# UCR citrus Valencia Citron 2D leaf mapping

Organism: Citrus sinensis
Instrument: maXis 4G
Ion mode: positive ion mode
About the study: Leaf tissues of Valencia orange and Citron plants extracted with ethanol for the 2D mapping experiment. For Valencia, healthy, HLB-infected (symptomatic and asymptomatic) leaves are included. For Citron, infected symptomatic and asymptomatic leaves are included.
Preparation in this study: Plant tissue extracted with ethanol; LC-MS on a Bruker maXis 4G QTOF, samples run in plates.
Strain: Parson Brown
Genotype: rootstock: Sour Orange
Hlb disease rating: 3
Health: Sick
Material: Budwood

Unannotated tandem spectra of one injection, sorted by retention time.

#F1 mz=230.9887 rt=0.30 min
mass/charge: 230.9880 229.1541 187.0438 186.1081 185.0453 155.0179 143.0893 142.0829 116.0707 100.0747
Abund: 100 33 6 8 10 6 14 10 28 6

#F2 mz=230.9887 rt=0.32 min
mass/charge: 230.9883 229.1520 221.0127 213.0518 212.0123 205.0660 201.0092 189.0051 167.9901 142.0858
Abund: 100 66 17 19 31 16 16 44 15 13

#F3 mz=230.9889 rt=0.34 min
mass/charge: 230.9918 229.1510 229.0883 221.0128 214.0607 212.0032 185.0484 164.0349 153.0195 142.0872
Abund: 100 47 55 51 24 68 38 22 28 53

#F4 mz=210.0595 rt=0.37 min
mass/charge: 210.0621 194.0381 193.0332 189.0042 175.0222 157.0126 147.0287 143.0099 138.9991 129.0156
Abund: 73 16 67 55 100 31 68 24 15 98

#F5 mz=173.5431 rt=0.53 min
mass/charge: 171.0398 170.9791 163.0324 162.0379 161.0117 158.9881 152.0213 150.0141 148.0401 124.9839
Abund: 100 9 10 23 12 14 9 16 23 9

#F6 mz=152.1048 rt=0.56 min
mass/charge: 152.1062 146.0267 135.0239 128.0105 121.0631 119.0429 110.0594 100.9203 95.0452 88.9591
Abund: 100 9 7 7 87 9 8 9 10 7

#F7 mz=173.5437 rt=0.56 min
mass/charge: 171.0401 162.0371 161.0117 153.0004 149.9929 149.9722 147.0356 125.0034 98.9719 97.0239
Abund: 100 32 10 8 11 9 9 7 7 9

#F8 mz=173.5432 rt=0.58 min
mass/charge: 171.0385 171.0057 163.1431 162.0364 161.0113 149.9980 148.0352 139.0334 131.9805 128.0218
Abund: 100 7 8 41 10 7 7 6 10 17

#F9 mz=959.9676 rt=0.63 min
mass/charge: 959.9669 957.9149 922.0126 921.7307 789.9938 789.9542 612.4572 541.0114 425.1121 291.0946
Abund: 100 9 41 8 8 10 8 9 7 9

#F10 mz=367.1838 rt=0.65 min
mass/charge: 367.1879 343.8722 322.1268 304.0348 300.0565 275.8971 239.0227 175.0477 160.0744 158.9733
Abund: 100 6 25 6 6 6 8 6 46 6

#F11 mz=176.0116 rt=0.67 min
mass/charge: 176.0121 166.9951 161.0754 158.0010 151.9655 139.0384 138.9458
Abund: 72 54 35 100 37 63 40

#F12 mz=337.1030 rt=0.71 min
mass/charge: 337.1046 305.0234 285.9838 276.9108 237.0074 215.0638 182.0283 161.0662 160.0602 97.1056
Abund: 100 9 8 17 9 8 10 9 12 8

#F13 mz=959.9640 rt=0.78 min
mass/charge: 959.9655 922.0076 809.4924 790.0255 789.9816 686.9305 677.9756 669.8650 669.8149 303.3538
Abund: 80 100 11 12 13 10 19 12 11 15

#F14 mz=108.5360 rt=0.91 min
mass/charge: 98.5119
Abund: 100

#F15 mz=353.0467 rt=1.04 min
mass/charge: 353.0447 334.9233 331.1610 302.9642 278.0545 233.0267 216.0201 192.9592 190.1118 121.0297
Abund: 100 12 12 9 10 19 9 8 9 29

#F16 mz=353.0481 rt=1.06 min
mass/charge: 353.0472 326.9152 309.9594 283.0519 266.9560 233.0200 185.0569 151.0382 125.0046 121.0237
Abund: 100 13 11 11 12 13 12 10 14 11

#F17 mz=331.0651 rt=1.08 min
mass/charge: 325.0009 312.0729 311.8633 308.9769 308.9445 248.0537 227.1451 219.0676 208.0971 121.0263
Abund: 13 14 11 14 11 11 13 12 11 100

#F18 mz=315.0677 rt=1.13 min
mass/charge: 315.0673 297.0601 296.9052 279.0471 251.0563 195.0647 150.0609 147.0301 106.0341 105.0319
Abund: 17 7 6 7 7 10 7 13 9 100

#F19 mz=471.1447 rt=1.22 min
mass/charge: 471.1463 469.0604 454.1996 426.3969 417.0783 371.3501 359.0736 322.1211 147.0380 97.0280
Abund: 100 9 10 13 9 11 13 9 29 8

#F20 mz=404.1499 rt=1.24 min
mass/charge: 404.1501 379.0773 358.9646 349.1093 302.0395 268.1183 260.1034 215.0503 147.0413 105.9882
Abund: 100 11 7 6 5 9 6 5 28 5

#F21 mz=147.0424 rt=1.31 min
mass/charge: 147.0425 120.0513 119.8510 119.0858 119.0479 118.9338 117.0301 95.0796 91.0527 88.9522
Abund: 100 1 1 1 14 1 1 1 4 1

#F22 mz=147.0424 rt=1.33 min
mass/charge: 147.0420 130.0085 127.1044 122.0192 120.0553 119.0452 105.0328 91.0519 87.9843 78.9837
Abund: 100 2 1 1 1 16 1 2 1 1

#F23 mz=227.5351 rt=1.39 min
mass/charge: 214.0573 184.9651 181.9489 177.0157 176.0422 175.0380 158.0580 150.9912 147.0392 105.0317
Abund: 27 30 52 36 27 87 26 25 100 74

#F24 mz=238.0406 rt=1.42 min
mass/charge: 219.1257 182.0306 157.1040 156.9925 151.0249 148.0504 147.0414 119.0451 119.0081 116.9889
Abund: 17 24 16 16 20 20 100 32 19 22

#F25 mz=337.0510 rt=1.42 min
mass/charge: 337.0551 335.1179 335.0904 328.1143 321.0872 319.0273 201.0502 159.1056 130.0571 112.0863
Abund: 100 13 11 14 8 8 8 9 10 9

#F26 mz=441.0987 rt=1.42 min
mass/charge: 441.1027 439.0685 419.0516 397.1121 395.3470 357.0587 355.0919 274.0620 192.0430 177.0564
Abund: 100 13 11 24 13 13 18 13 12 13

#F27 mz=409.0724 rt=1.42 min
mass/charge: 409.0758 393.1272 312.0386 257.1180 233.0192 211.0471 199.0276 178.0545 177.0551 145.0252
Abund: 100 7 8 8 14 6 7 7 20 12

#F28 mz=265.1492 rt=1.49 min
mass/charge: 265.1511 256.1190 248.1315 247.1352 232.0726 178.0533 177.0535 149.0441 145.0266 98.9732
Abund: 59 4 4 4 3 4 100 4 26 4

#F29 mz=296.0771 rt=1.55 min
mass/charge: 291.0352 274.0628 273.0622 273.0317 264.0573 237.0276 219.0167 203.0238 163.0376 105.0330
Abund: 15 7 69 9 14 9 6 10 100 11

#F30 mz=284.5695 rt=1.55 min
mass/charge: 273.0601 264.0545 255.0534 241.0267 189.0039 187.0425 163.0376 156.0232 121.0285 85.0292
Abund: 47 17 9 5 4 5 100 5 5 8
